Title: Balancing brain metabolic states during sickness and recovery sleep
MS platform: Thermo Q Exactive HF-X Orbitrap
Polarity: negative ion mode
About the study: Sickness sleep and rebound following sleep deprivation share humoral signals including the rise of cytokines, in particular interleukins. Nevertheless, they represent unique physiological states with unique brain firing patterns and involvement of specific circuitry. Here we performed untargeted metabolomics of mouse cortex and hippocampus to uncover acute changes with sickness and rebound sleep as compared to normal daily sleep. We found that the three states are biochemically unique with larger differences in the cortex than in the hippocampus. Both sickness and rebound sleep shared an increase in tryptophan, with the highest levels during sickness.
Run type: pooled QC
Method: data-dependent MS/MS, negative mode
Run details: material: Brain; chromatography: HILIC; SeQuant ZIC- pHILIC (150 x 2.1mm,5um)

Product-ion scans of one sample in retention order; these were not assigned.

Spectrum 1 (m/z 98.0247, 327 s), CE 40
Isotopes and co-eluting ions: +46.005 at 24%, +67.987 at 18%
98.025 = 100 | 70.030 = 4 | 71.075 = 2

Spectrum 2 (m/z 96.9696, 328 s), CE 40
78.959 = 100 | 78.967 = 55 | 96.970 = 17 | 76.970 = 5

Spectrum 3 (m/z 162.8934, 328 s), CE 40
162.893 = 100 | 145.891 = 7 | 89.043 = 2 | 119.050 = 1 | 116.920 = 1 | 135.081 = 1 | 147.030 = 1 | 91.018 = 1

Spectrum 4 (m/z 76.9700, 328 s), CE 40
76.970 = 100 | 59.967 = 2 | 59.985 = 2 | 61.964 = 1

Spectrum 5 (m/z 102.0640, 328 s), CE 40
102.064 = 100 | 73.029 = 83

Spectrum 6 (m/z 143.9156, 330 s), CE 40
99.926 = 100 | 143.915 = 12

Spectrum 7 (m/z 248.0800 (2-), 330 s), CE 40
248.080 = 100 | 184.002 = 90 | 79.957 = 7 | 184.503 = 7 | 191.010 = 7 | 176.994 = 6 | 234.840 = 5 | 478.955 = 5 | 50.026 = 4 | 143.275 = 4 | 99.313 = 4 | 173.426 = 4 | 63.390 = 4

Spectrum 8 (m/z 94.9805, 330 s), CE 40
77.970 = 100 | 78.959 = 4 | 76.970 = 2

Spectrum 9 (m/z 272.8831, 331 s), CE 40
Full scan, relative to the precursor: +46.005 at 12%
116.928 = 100 | 272.883 = 27 | 99.926 = 5 | 236.861 = 4 | 115.921 = 3 | 100.933 = 2

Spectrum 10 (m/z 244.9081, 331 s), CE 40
244.908 = 100 | 232.587 = 3 | 104.269 = 3 | 160.892 = 3 | 97.220 = 3 | 170.651 = 3 | 182.481 = 3 | 56.631 = 3

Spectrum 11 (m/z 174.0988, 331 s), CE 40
156.075 = 100 | 174.099 = 78 | 75.013 = 34 | 156.946 = 13 | 78.959 = 6 | 98.079 = 4 | 111.082 = 4

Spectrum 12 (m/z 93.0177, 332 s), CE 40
74.991 = 100 | 76.988 = 73 | 73.011 = 46 | 65.040 = 33

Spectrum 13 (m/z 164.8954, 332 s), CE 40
164.895 = 100 | 149.009 = 68 | 121.029 = 26 | 74.991 = 6 | 147.892 = 6 | 148.048 = 4 | 91.022 = 3 | 93.001 = 2 | 93.035 = 2 | 150.032 = 2

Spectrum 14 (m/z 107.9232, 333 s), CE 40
99.926 = 100 | 100.926 = 12

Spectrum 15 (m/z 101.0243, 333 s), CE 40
101.025 = 100 | 57.034 = 85

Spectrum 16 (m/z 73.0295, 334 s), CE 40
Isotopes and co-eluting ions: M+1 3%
73.029 = 100 | 72.993 = 4

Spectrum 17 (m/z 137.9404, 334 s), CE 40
108.022 = 100 | 111.937 = 22 | 137.940 = 11 | 91.019 = 3 | 92.027 = 3

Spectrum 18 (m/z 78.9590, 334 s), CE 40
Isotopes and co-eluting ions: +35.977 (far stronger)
78.959 = 100 | 57.823 = 1 | 52.080 = 1

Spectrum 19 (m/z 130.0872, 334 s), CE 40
130.086 = 100 | 87.045 = 8 | 68.022 = 7 | 60.030 = 6

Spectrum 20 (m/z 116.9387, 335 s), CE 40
99.926 = 100

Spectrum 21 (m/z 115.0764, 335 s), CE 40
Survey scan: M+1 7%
99.926 = 100

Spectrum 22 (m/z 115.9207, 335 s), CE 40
99.926 = 100 | 115.921 = 19

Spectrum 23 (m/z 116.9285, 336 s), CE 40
100.926 = 100

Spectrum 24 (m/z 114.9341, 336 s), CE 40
114.934 = 100 | 97.931 = 23 | 71.050 = 4 | 71.014 = 1 | 97.030 = 1 | 112.947 = 1

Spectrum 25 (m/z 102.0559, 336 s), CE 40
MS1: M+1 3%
102.056 = 100 | 73.029 = 55 | 61.029 = 5 | 54.045 = 4

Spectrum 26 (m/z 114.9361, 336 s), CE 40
114.934 = 100 | 97.931 = 23 | 71.050 = 4 | 71.014 = 1

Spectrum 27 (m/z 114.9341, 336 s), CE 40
114.934 = 100 | 97.931 = 22 | 71.050 = 3 | 71.014 = 1 | 97.030 = 1

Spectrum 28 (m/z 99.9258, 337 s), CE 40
99.926 = 100 | 58.030 = 8

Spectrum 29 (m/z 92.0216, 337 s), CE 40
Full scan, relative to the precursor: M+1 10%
75.990 = 100 | 74.991 = 27 | 75.994 = 18 | 92.021 = 15 | 59.967 = 7 | 60.967 = 7 | 65.014 = 4 | 76.987 = 4 | 67.076 = 3 | 85.957 = 3

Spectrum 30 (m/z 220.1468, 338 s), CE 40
220.147 = 100 | 205.123 = 29 | 148.053 = 7 | 202.851 = 2 | 116.928 = 2 | 55.044 = 1 | 118.926 = 1 | 55.047 = 1 | 55.039 = 1 | 117.929 = 1
